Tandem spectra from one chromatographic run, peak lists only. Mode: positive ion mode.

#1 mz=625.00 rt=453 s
84.9600 7
149.0238 4
201.0468 8
207.0648 5
237.1124 7
279.0933 7
293.1751 5
300.2688 5
437.3412 5
497.2707 4
503.3184 4
505.3341 5
591.2525 100
592.2561 30
593.2581 6
593.3865 5
607.2245 6
613.2302 5

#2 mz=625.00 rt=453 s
84.9603 12
149.0235 6
201.0475 9
207.0655 7
237.1143 8
279.0938 9
300.2698 7
437.3410 6
475.2425 19
497.2745 6
503.3183 5
505.3326 7
591.2527 100
592.2562 28
593.2577 6
593.3867 8
609.1580 6
613.2321 7

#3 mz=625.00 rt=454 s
84.9603 19
96.0449 10
149.0237 12
201.0470 18
207.0647 12
236.1432 9
279.0939 19
300.2690 10
339.1220 10
435.0284 9
475.2418 73
476.2451 16
503.3193 9
505.3359 11
591.2532 100
592.2568 27
593.3840 12
609.1580 14

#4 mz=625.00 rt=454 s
84.9602 14
96.0453 9
149.0240 7
201.0470 12
207.0656 9
221.1187 7
236.1438 8
279.0938 12
300.2688 7
333.1054 9
339.1218 16
475.2416 100
476.2458 24
569.1995 7
591.2525 33
592.2581 9
593.3875 10
609.1584 10

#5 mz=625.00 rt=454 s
84.9603 10
96.0448 5
149.0237 6
159.0770 5
201.0459 8
207.0666 8
221.1186 7
236.1441 9
279.0938 9
300.2683 6
333.1052 13
339.1219 20
475.2416 100
476.2454 24
569.1997 5
591.2540 10
593.3880 6
609.1573 8

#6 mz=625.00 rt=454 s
84.9597 8
91.0547 4
149.0243 6
159.0776 5
201.0471 9
207.0654 6
221.1186 7
236.1434 12
279.0938 10
300.2690 6
333.1044 15
335.2193 4
339.1216 24
475.2417 100
476.2453 24
477.2505 5
593.3860 4
609.1592 7

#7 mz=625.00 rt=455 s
84.9600 10
149.0234 5
201.0473 11
207.0644 6
221.1188 10
236.1435 19
265.1075 5
279.0932 10
300.2681 8
323.1830 5
333.1047 21
335.2192 5
339.1212 31
349.1942 6
475.2415 100
476.2448 23
593.3889 5
609.1562 8

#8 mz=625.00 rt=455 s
84.9600 15
91.0549 8
149.0238 8
201.0471 14
207.0663 10
221.1196 12
236.1440 33
279.0938 15
300.2685 13
312.2695 8
323.1828 13
333.1050 27
339.1218 42
349.1928 10
437.3432 11
475.2420 100
476.2458 23
609.1597 14

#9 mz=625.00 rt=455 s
84.9598 23
201.0467 25
207.0658 15
221.1207 19
236.1439 63
279.0940 25
300.2693 22
312.2696 14
323.1833 37
333.1049 37
339.1216 54
349.1927 15
367.2090 13
437.1924 20
437.3425 23
475.2425 100
476.2462 22
609.1586 21

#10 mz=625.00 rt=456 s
84.9604 46
119.0859 25
149.0233 26
201.0471 43
207.0666 30
221.1197 32
236.1435 100
279.0934 45
300.2686 37
312.2694 27
323.1827 80
333.1047 48
339.1215 72
409.1826 23
437.1941 57
437.3424 34
475.2415 81
609.1594 37

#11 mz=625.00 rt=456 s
84.9602 45
119.0861 27
149.0236 26
201.0468 49
207.0652 29
221.1197 24
236.1442 91
279.0945 49
300.2681 36
312.2695 29
323.1832 100
333.1047 29
339.1225 49
409.1835 33
437.1944 84
437.3423 28
475.2441 42
609.1593 34

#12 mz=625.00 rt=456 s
84.9601 51
91.0548 28
119.0867 28
201.0473 55
207.0655 40
221.1205 28
236.1440 79
256.2057 28
268.2067 29
279.0939 58
300.2702 38
312.2701 37
323.1827 100
339.1233 33
351.2082 37
409.1843 39
437.1940 80
609.1589 33

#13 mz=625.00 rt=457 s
84.9601 55
91.0552 29
145.1017 29
149.0243 30
201.0473 54
207.0663 40
236.1443 49
268.2083 36
279.0947 60
300.2702 30
312.2690 34
323.1832 77
351.2065 100
409.1838 48
418.2527 28
437.1930 67
439.3586 33
609.1603 36

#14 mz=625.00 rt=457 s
84.9603 29
91.0548 14
149.0240 14
201.0473 24
207.0658 16
236.1449 15
279.0935 23
300.2685 15
312.2697 20
323.1827 22
351.2049 100
352.2086 21
409.1821 21
421.3474 15
437.1961 16
439.3568 44
490.2312 15
597.3771 16

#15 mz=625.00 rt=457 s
84.9600 14
148.0405 8
149.0240 9
201.0470 15
207.0665 10
279.0935 15
300.2692 9
312.2691 9
351.2048 100
352.2085 20
409.1841 10
421.3469 29
439.3573 77
440.3615 24
490.2328 19
490.7337 10
597.3772 25
611.3038 9

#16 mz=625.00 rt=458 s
84.9599 9
148.0397 7
201.0475 9
207.0656 6
279.0939 9
351.2047 88
352.2072 18
421.3470 38
422.3500 10
439.3568 100
440.3606 31
490.2318 25
490.7339 12
597.3776 32
598.3801 11
611.3037 25
612.3065 7
615.3880 13

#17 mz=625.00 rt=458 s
201.0476 7
279.0950 6
351.2046 65
352.2076 13
421.3464 35
422.3496 11
439.3570 100
440.3607 31
457.3680 6
490.2319 20
490.7336 10
509.1420 6
597.3785 32
598.3806 11
603.4252 5
611.3036 41
612.3066 12
615.3884 14

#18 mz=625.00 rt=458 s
201.0464 6
266.1900 8
322.1786 8
351.2046 58
352.2073 11
421.3465 37
422.3499 11
439.3570 100
440.3608 30
457.3676 7
490.2319 20
490.7342 10
509.1423 8
597.3781 32
598.3815 12
611.3043 63
612.3074 20
615.3894 13

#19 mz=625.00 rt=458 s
135.0807 7
266.1906 12
322.1781 14
351.2045 49
352.2074 10
421.3464 37
422.3497 11
439.3571 100
440.3606 30
457.3681 7
490.2313 20
490.7328 10
509.1422 10
597.3779 31
598.3806 11
611.3033 79
612.3070 24
615.3892 14

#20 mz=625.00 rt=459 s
135.0808 11
201.0478 10
266.1910 20
279.0946 10
322.1783 22
351.2048 43
421.3470 36
422.3501 10
439.3574 100
440.3604 30
490.2325 22
490.7344 11
509.1432 14
597.3782 31
598.3818 12
611.3041 88
612.3080 26
615.3878 12

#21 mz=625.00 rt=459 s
84.9602 15
124.0770 14
135.0813 17
201.0470 17
207.0661 12
266.1909 39
279.0939 14
322.1783 37
351.2049 41
421.3463 35
439.3575 96
440.3605 27
490.2323 24
490.7335 12
509.1425 20
597.3787 29
611.3040 100
612.3075 30

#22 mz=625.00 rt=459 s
84.9597 29
135.0810 22
201.0468 30
266.1909 67
279.0943 28
300.2691 25
322.1780 56
351.2054 40
421.3461 31
439.3569 87
440.3618 25
453.1881 27
490.2315 26
509.1407 25
536.3192 27
597.3775 24
611.3037 100
612.3071 28

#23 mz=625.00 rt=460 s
84.9600 49
149.0245 40
152.1077 28
201.0470 50
207.0663 44
229.0486 32
266.1908 100
268.2061 39
279.0943 50
300.2684 36
322.1776 51
351.2054 29
439.3566 64
453.1876 55
509.1428 27
536.3196 77
537.3230 27
611.3036 90

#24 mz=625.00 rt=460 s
84.9598 43
149.0235 35
152.1076 29
201.0472 52
207.0650 41
222.1290 30
229.0490 33
266.1907 71
268.2057 35
279.0946 54
300.2691 39
397.1842 27
413.1251 27
425.1784 34
453.1897 45
536.3193 100
537.3229 31
611.3051 46

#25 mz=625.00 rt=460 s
84.9599 51
149.0232 35
152.1074 28
201.0471 44
207.0659 43
222.1277 33
229.0490 35
266.1914 60
268.2055 41
279.0944 43
300.2693 30
397.1865 29
413.1247 26
425.1790 44
453.1907 37
465.1155 27
536.3189 100
537.3223 27

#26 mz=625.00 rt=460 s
84.9599 66
149.0238 49
201.0465 68
207.0658 60
222.1278 42
229.0485 51
250.1578 29
265.1089 30
266.1904 62
268.2064 53
279.0942 65
300.2694 43
397.1849 42
413.1245 33
425.1787 60
465.1163 70
509.1414 31
536.3187 100

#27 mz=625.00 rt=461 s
84.9598 63
149.0240 42
201.0471 57
207.0659 51
222.1281 39
229.0474 37
266.1913 50
268.2063 50
279.0938 45
300.2695 40
317.1013 32
329.1370 50
397.1844 38
413.1239 30
425.1794 46
465.1158 100
509.1426 36
536.3190 54

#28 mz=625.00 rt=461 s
84.9602 33
105.0338 25
149.0237 22
201.0472 28
207.0657 25
222.1277 21
229.0509 21
266.1905 26
268.2065 22
279.0940 30
300.2695 19
317.0993 18
329.1367 100
330.1395 19
397.1848 20
465.1163 67
509.1425 22
569.2007 19

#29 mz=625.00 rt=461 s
84.9596 12
105.0339 21
149.0235 8
201.0469 11
207.0653 8
222.1283 7
266.1906 8
268.2060 9
279.0939 10
300.2687 7
329.1364 100
330.1398 18
358.2363 8
397.1844 7
409.1841 7
465.1164 21
509.1416 8
569.1998 9

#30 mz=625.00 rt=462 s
77.0389 6
84.9602 5
105.0338 20
115.0545 3
128.0622 3
141.0704 4
201.0476 5
207.0664 4
222.1291 4
266.1913 4
268.2068 3
279.0940 5
329.1360 100
330.1398 19
358.2358 5
409.1831 3
465.1155 7
569.2003 4

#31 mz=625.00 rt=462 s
77.0390 5
105.0339 21
128.0626 4
141.0701 4
154.0780 3
169.1013 4
329.1362 100
329.3197 3
330.1398 20

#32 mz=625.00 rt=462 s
77.0389 6
105.0338 23
128.0621 4
141.0702 5
153.0696 3
154.0775 4
169.1011 5
173.0583 4
215.1072 3
329.1367 100
329.3199 4
330.1397 22

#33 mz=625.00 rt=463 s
77.0391 7
105.0339 27
115.0547 3
128.0625 5
141.0704 6
143.0863 3
152.0630 3
153.0697 4
154.0777 6
169.1015 5
173.0578 4
215.1075 3
329.1371 100
329.3201 4
330.1400 23

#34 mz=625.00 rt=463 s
77.0387 7
105.0338 29
115.0545 3
128.0620 5
129.0692 3
141.0702 7
152.0619 3
153.0694 4
154.0776 6
169.1016 6
173.0576 4
215.1073 4
329.1370 100
329.3199 5
330.1396 24

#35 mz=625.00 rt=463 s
77.0390 6
105.0338 23
128.0621 5
141.0701 6
152.0625 3
153.0696 4
154.0777 5
169.1014 5
173.0579 4
215.1069 3
329.1367 100
330.1394 17

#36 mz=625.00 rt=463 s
77.0389 8
91.0546 4
105.0338 29
115.0543 4
128.0623 5
129.0690 3
141.0699 7
143.0857 4
152.0621 3
153.0697 5
154.0776 7
169.1012 7
173.0576 5
215.1069 4
329.1368 100
329.3198 4
330.1396 23

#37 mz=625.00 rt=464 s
77.0390 7
91.0545 3
105.0338 27
115.0542 4
128.0623 5
129.0691 3
141.0698 7
143.0852 3
152.0619 3
153.0696 5
154.0773 6
169.1014 7
173.0576 4
215.1065 4
329.1364 100
329.3195 4
330.1393 21
398.2412 3

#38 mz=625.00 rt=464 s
77.0389 6
105.0338 26
115.0546 4
128.0624 5
129.0694 3
141.0701 7
152.0622 3
153.0695 4
154.0771 6
169.1017 7
173.0579 4
215.1075 4
329.1367 100
329.3201 4
330.1396 19
398.2409 3

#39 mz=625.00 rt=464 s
77.0389 6
84.9598 3
105.0338 25
128.0618 5
129.0691 3
141.0698 6
153.0697 4
154.0773 6
169.1013 6
173.0584 4
201.0466 4
215.1069 4
329.1363 100
329.3196 3
330.1400 18
404.2308 5
435.2618 5
536.3190 4

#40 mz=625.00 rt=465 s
77.0389 6
84.9600 6
91.0546 4
105.0339 23
128.0627 5
141.0701 6
152.1073 5
154.0776 6
169.1010 6
201.0473 5
279.0939 5
329.1363 100
330.1401 17
399.2001 5
404.2312 10
435.2618 9
536.3192 12
569.2012 8

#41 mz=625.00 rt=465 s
77.0394 7
84.9600 11
105.0337 24
141.0704 7
152.1072 13
201.0468 9
252.1961 9
279.0935 9
329.1368 100
330.1396 17
399.1993 10
404.2314 18
435.2623 20
496.3273 9
536.3190 38
537.3235 10
569.1992 18
617.1861 8

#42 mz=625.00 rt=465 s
84.9599 21
105.0340 23
152.1064 26
201.0466 17
207.0667 15
252.1962 20
279.0948 20
329.1367 100
330.1394 15
355.2107 15
399.1992 16
404.2315 31
435.2621 35
496.3272 18
536.3201 83
537.3227 22
569.1992 40
617.1856 17

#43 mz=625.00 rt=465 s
84.9603 27
152.1078 31
201.0473 25
219.1748 21
252.1959 21
279.0937 27
302.3059 44
313.1425 20
324.2147 18
329.1370 59
355.2120 20
404.2330 31
435.2629 35
496.3274 19
536.3197 100
537.3228 27
569.1998 53
617.1863 22

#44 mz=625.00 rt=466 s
84.9605 36
152.1072 23
201.0479 36
219.1748 36
279.0938 35
302.3051 100
313.1419 25
324.2150 30
329.1363 33
335.2201 26
357.2054 22
404.2325 28
425.1796 24
435.2632 23
536.3187 73
537.3203 21
569.1995 57
617.1848 31

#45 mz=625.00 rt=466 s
84.9600 27
201.0467 29
207.0660 17
219.1745 24
279.0937 26
300.2702 17
302.3058 100
303.3084 16
313.1422 21
324.2158 28
329.1374 19
335.2196 24
357.2050 19
404.2323 17
425.1786 17
536.3193 34
569.2001 41
617.1846 25

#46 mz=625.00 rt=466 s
84.9604 33
194.1548 24
201.0478 34
207.0657 17
219.1754 19
279.0947 30
300.2694 17
302.3055 100
303.3099 19
313.1426 24
324.2148 25
329.1376 16
335.2196 25
357.2029 16
423.1996 26
536.3207 20
569.2004 34
617.1857 26

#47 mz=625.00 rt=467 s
84.9601 40
91.0546 19
166.1595 37
194.1540 71
201.0469 32
207.0674 24
265.1076 19
279.0943 35
300.2690 21
302.3051 100
313.1413 27
324.2150 20
329.1375 40
334.2348 29
335.2209 35
423.1993 82
569.1986 30
617.1841 36

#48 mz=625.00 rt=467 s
84.9600 27
91.0546 13
149.0240 11
166.1596 46
194.1546 77
201.0471 27
207.0657 14
279.0935 27
300.2699 14
302.3051 38
313.1412 15
329.1362 49
334.2350 30
335.2241 24
423.1991 100
424.2042 20
569.2007 16
617.1840 21

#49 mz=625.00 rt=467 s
84.9599 15
91.0546 9
105.0339 11
166.1595 35
194.1543 63
201.0474 15
279.0939 15
300.2696 10
302.3048 13
329.1361 62
330.1407 11
334.2356 27
335.2202 11
387.1566 9
423.1992 100
424.2027 22
569.2003 10
617.1857 16

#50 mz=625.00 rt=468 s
84.9601 11
105.0339 15
129.0693 8
149.0241 8
155.0858 11
166.1591 25
194.1544 45
201.0467 11
258.2796 7
279.0947 12
329.1370 79
330.1405 14
334.2357 18
335.2237 10
387.1578 8
423.1995 100
424.2026 19
617.1847 10

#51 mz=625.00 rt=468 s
84.9601 8
105.0337 16
128.0628 7
129.0696 10
153.0697 7
155.0859 14
166.1596 10
194.1546 19
201.0476 9
207.0664 8
258.2802 8
279.0935 8
329.1366 100
330.1394 17
387.1585 7
423.1996 74
424.2024 14
569.1969 7

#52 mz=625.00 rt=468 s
84.9601 9
105.0341 18
128.0628 8
129.0690 8
149.0243 8
155.0855 15
194.1546 10
201.0472 9
207.0659 8
279.0940 9
289.1148 11
295.1324 9
329.1367 100
330.1402 18
387.1600 8
423.1996 53
424.2025 10
569.1977 9

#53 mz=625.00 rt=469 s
84.9599 11
105.0336 18
129.0697 10
149.0237 10
155.0858 16
201.0476 12
207.0654 10
265.1079 10
279.0940 13
289.1151 27
295.1320 19
329.1361 100
330.1400 18
335.2197 9
423.1995 40
569.1973 12
601.1317 8
609.1584 11

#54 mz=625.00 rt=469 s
84.9603 12
105.0340 19
129.0689 11
149.0239 17
155.0858 18
201.0467 17
207.0660 18
265.1072 16
279.0941 20
289.1150 60
295.1319 40
329.1367 100
330.1402 17
423.2012 28
567.2739 21
569.1989 19
601.1313 18
609.1591 17

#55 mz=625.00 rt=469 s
84.9603 20
149.0242 27
201.0468 24
207.0663 22
265.1085 22
273.1378 16
279.0946 25
289.1149 100
295.1317 66
329.1364 81
330.1407 16
367.2087 31
413.1230 16
423.2000 16
567.2740 38
569.1976 22
601.1332 27
609.1594 23

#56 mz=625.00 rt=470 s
84.9600 17
149.0239 22
201.0472 26
207.0657 23
265.1082 21
273.1379 15
279.0940 24
289.1150 100
295.1325 70
329.1367 38
367.2098 46
413.1236 14
453.1172 14
561.2573 15
567.2748 42
569.2006 19
601.1326 23
609.1587 19

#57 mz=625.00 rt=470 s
84.9601 19
149.0233 21
201.0467 28
207.0659 24
265.1081 23
273.1378 16
279.0943 28
289.1146 100
295.1321 71
329.1362 18
367.2090 56
413.1238 14
453.1157 14
561.2560 15
567.2745 43
569.1978 17
601.1325 20
609.1576 23

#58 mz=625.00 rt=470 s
84.9603 20
149.0233 20
201.0473 27
207.0663 25
242.1550 14
265.1079 22
273.1384 17
279.0935 27
289.1148 100
295.1314 69
329.1367 15
367.2089 50
561.2586 14
567.2748 42
569.1967 17
597.3246 24
601.1317 16
609.1586 27

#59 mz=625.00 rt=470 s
84.9604 22
149.0234 17
201.0472 22
207.0656 21
265.1081 23
273.1379 16
279.0934 23
289.1147 100
295.1318 69
329.1368 22
346.2350 15
367.2095 37
563.3752 14
567.2737 37
569.1953 17
575.2581 14
597.3239 34
609.1574 32

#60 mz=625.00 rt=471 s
84.9601 25
149.0246 21
201.0464 31
207.0657 25
265.1075 20
273.1372 15
279.0935 35
289.1150 100
295.1321 73
312.2701 15
329.1366 48
346.2350 18
367.2085 25
563.3774 17
567.2746 37
569.1993 23
597.3244 45
609.1577 42

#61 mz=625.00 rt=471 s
84.9600 30
149.0237 21
155.0860 25
201.0468 35
207.0663 30
265.1070 26
279.0934 36
289.1148 99
295.1318 81
329.1360 100
330.1397 21
333.2043 17
335.2192 16
563.3755 22
567.2738 34
569.1970 30
597.3238 46
609.1570 49

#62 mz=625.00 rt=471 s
84.9602 19
91.0553 13
149.0238 15
155.0862 22
159.0449 15
201.0471 25
207.0656 19
265.1079 14
279.0943 28
289.1148 56
295.1317 43
329.1363 100
330.1392 19
563.3768 18
567.2739 18
569.1988 18
597.3260 23
609.1578 37

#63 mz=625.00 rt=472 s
77.0390 11
84.9601 17
105.0344 11
128.0627 12
129.0690 12
153.0694 12
155.0858 21
159.0441 15
201.0469 17
207.0659 13
279.0943 18
289.1152 36
295.1317 27
329.1366 100
330.1404 19
563.3766 16
569.1978 15
609.1585 29

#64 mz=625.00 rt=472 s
84.9600 13
115.0550 9
128.0624 10
129.0692 10
153.0703 11
155.0857 20
159.0442 14
201.0470 13
207.0660 12
279.0938 14
289.1153 26
295.1320 21
329.1362 100
330.1405 18
491.2390 11
563.3763 17
569.1980 13
609.1588 26

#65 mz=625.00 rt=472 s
77.0388 21
84.9599 34
91.0552 12
95.0495 11
105.0337 12
129.0702 10
155.0852 17
159.0446 13
201.0471 12
207.0668 10
279.0943 16
289.1149 17
295.1326 16
329.1369 100
330.1409 17
563.3766 17
569.2006 12
609.1606 21

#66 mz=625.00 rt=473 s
84.9601 19
155.0857 22
159.0449 14
159.0806 14
201.0467 19
203.1073 14
207.0658 17
279.0938 20
289.1150 24
295.1321 20
329.1363 100
330.1400 16
373.2819 26
409.1843 21
491.2365 16
563.3763 34
569.1969 22
609.1583 39

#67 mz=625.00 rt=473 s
84.9600 28
149.0233 22
155.0858 23
159.0806 24
201.0468 28
203.1066 24
207.0670 27
279.0942 29
289.1160 31
295.1316 23
329.1368 100
335.2191 22
373.2828 61
409.1830 80
476.1690 24
563.3768 58
569.1979 40
609.1580 65

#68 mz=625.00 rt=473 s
84.9602 17
149.0234 16
152.1072 14
201.0466 18
203.1068 17
207.0653 22
279.0938 16
289.1158 14
329.1364 35
335.2195 16
373.2827 45
401.1733 14
409.1836 100
410.1873 21
476.1686 25
563.3758 42
569.1977 26
609.1580 46

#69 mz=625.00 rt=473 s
84.9600 9
149.0236 11
201.0464 10
203.1068 12
207.0653 14
279.0939 9
329.1366 9
335.2197 11
336.0869 11
373.2825 24
401.1729 14
409.1832 100
410.1867 20
476.1682 22
563.3759 30
569.1985 19
609.1578 30
610.1625 8

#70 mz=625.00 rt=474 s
84.9600 7
149.0236 8
201.0477 7
203.1073 9
207.0661 10
236.1443 7
279.0945 7
335.2196 8
336.0870 9
373.2836 14
401.1734 13
409.1835 100
410.1872 20
476.1690 16
563.3760 25
564.3813 7
569.1993 14
609.1586 22

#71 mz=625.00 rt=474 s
84.9600 6
149.0239 6
201.0471 6
203.1076 8
207.0659 8
236.1431 8
279.0942 7
335.2193 6
336.0870 6
373.2826 8
401.1728 12
409.1832 100
410.1866 20
476.1682 13
563.3768 24
564.3809 7
569.1999 13
609.1578 17

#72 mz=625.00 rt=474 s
84.9599 6
149.0237 7
201.0470 7
203.1071 8
207.0659 8
236.1432 9
279.0942 7
335.2204 5
336.0869 5
401.1730 10
409.1830 100
410.1862 18
476.1682 10
489.3028 8
563.3761 29
564.3808 8
569.1998 15
609.1584 16

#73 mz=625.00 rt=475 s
84.9599 8
149.0239 9
201.0470 8
203.1071 8
207.0654 10
236.1442 12
265.1073 6
279.0944 7
336.0870 6
401.1732 8
409.1834 100
410.1863 19
476.1682 10
489.3031 12
563.3765 44
564.3798 12
569.1995 20
609.1574 18

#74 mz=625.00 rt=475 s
84.9603 11
149.0237 11
201.0473 11
207.0662 15
229.0485 7
236.1435 13
279.0941 11
336.0879 8
401.1743 7
406.2576 8
409.1837 100
410.1873 19
476.1686 20
489.3035 20
563.3769 69
564.3810 18
569.2004 26
609.1580 22

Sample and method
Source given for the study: cover crops
Setting: hydroponic
Method: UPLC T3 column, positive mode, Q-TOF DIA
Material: root exudate
Project: CoverCrop RootExudates LCMS/MS DIA
Tags: cover crops, root exudates
Repository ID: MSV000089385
